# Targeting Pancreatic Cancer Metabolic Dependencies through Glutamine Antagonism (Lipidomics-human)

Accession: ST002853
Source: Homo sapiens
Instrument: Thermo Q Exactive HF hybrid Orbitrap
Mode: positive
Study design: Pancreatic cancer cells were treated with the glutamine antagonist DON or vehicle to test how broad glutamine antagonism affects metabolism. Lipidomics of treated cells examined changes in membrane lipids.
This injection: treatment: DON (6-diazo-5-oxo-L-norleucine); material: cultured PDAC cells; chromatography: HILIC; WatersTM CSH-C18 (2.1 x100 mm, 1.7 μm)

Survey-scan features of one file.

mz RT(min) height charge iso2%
284.1462 3.24 2.9e4 - -
218.1387 3.24 2.6e4 - -
229.1546 3.26 1.9e5 - -
166.0864 3.26 1.9e5 - -
161.1286 3.26 1.4e5 - -
239.0306 3.26 1.3e5 - -
265.1645 3.26 1.1e5 - -
166.0975 3.26 1.1e5 - -
272.1600 3.26 1.0e5 - -
225.9990 3.26 9.1e4 - -
387.7185 3.26 9.1e4 2 -
128.0707 3.26 8.5e4 - -
167.1068 3.26 8.4e4 - -
180.0811 3.26 7.7e4 - -
202.0499 3.26 7.4e4 - -
276.1228 3.26 6.9e4 - -
136.0757 3.26 6.8e4 - -
177.1123 3.26 5.6e4 - -
321.1110 3.26 5.3e4 - -
188.1395 3.26 5.0e4 - -
168.0656 3.26 4.3e4 - -
137.0598 3.26 4.2e4 - -
156.1020 3.26 4.1e4 - -
183.1129 3.26 4.0e4 - -
216.1956 3.26 3.9e4 - -
111.1171 3.26 3.9e4 - -
204.1020 3.26 3.8e4 - -
148.0604 3.26 3.8e4 - -
195.0877 3.26 3.7e4 - -
257.1490 3.26 3.5e4 - -
216.1593 3.26 3.3e4 - -
185.1285 3.26 3.3e4 - -
126.0550 3.26 3.2e4 - -
77.7664 3.26 3.2e4 - -
229.1659 3.26 3.2e4 - -
212.0201 3.26 3.1e4 - -
121.0286 3.26 3.1e4 - -
98.0605 3.26 3.1e4 - -
209.1384 3.26 3.0e4 - -
184.0606 3.26 2.9e4 - -
179.0703 3.26 2.9e4 - -
234.1776 3.26 2.7e4 - -
179.1067 3.26 2.7e4 - -
185.1173 3.26 2.6e4 - -
657.2333 3.26 2.6e4 - -
111.0807 3.26 2.5e4 - -
243.1339 3.26 2.4e4 - -
121.1014 3.26 2.4e4 - -
109.0651 3.26 2.3e4 - -
168.1019 3.26 2.3e4 - -
173.1286 3.29 1.1e5 - -
282.1366 3.29 9.8e4 - -
158.1177 3.29 8.6e4 - -
231.1702 3.29 8.2e4 - -
133.0860 3.29 8.0e4 - -
130.0863 3.29 7.9e4 - -
143.0816 3.29 5.8e4 - -
204.1231 3.29 4.7e4 - -
165.0758 3.29 4.6e4 - -
174.1126 3.29 3.9e4 - -
184.1333 3.29 3.9e4 - -
244.1652 3.29 3.8e4 - -
167.1180 3.29 3.6e4 - -
245.1383 3.29 3.4e4 - -
169.1084 3.29 3.4e4 - -
163.1231 3.29 3.2e4 - -
340.2588 3.29 3.2e4 - -
186.0762 3.29 2.8e4 - -
204.0689 3.29 2.4e4 - -
174.0914 3.31 7.5e4 - -
402.2113 3.31 6.1e4 - -
199.0536 3.31 4.7e4 - -
216.1341 3.31 4.2e4 - -
165.0912 3.31 3.6e4 - -
261.1205 3.31 3.1e4 - -
290.1587 3.31 2.4e4 - -
174.1489 3.34 1.5e5 - -
307.1146 3.34 7.5e4 - -
212.0390 3.34 6.7e4 - -
218.1573 3.34 5.1e4 - -
285.1329 3.34 3.0e4 - -
133.0795 3.34 2.3e4 - -
300.9917 3.36 1.7e5 - -
215.9784 3.36 1.3e5 - -
222.0040 3.36 8.2e4 - -
216.0799 3.36 3.1e4 - -
160.0969 3.36 3.1e4 - -
140.0818 3.36 2.7e4 - -
370.3539 3.36 2.6e4 - -
167.0928 3.36 2.4e4 - -
150.0550 3.38 5.7e4 - -
330.1904 3.38 4.8e4 - -
214.1547 3.38 4.6e4 - -
121.4918 3.38 3.4e4 - -
202.1549 3.38 2.7e4 - -
248.1697 3.38 2.4e4 - -
212.1513 3.40 7.0e4 - -
186.1126 3.40 5.9e4 - -
115.0949 3.40 4.6e4 - -
192.2074 3.40 2.4e4 - -
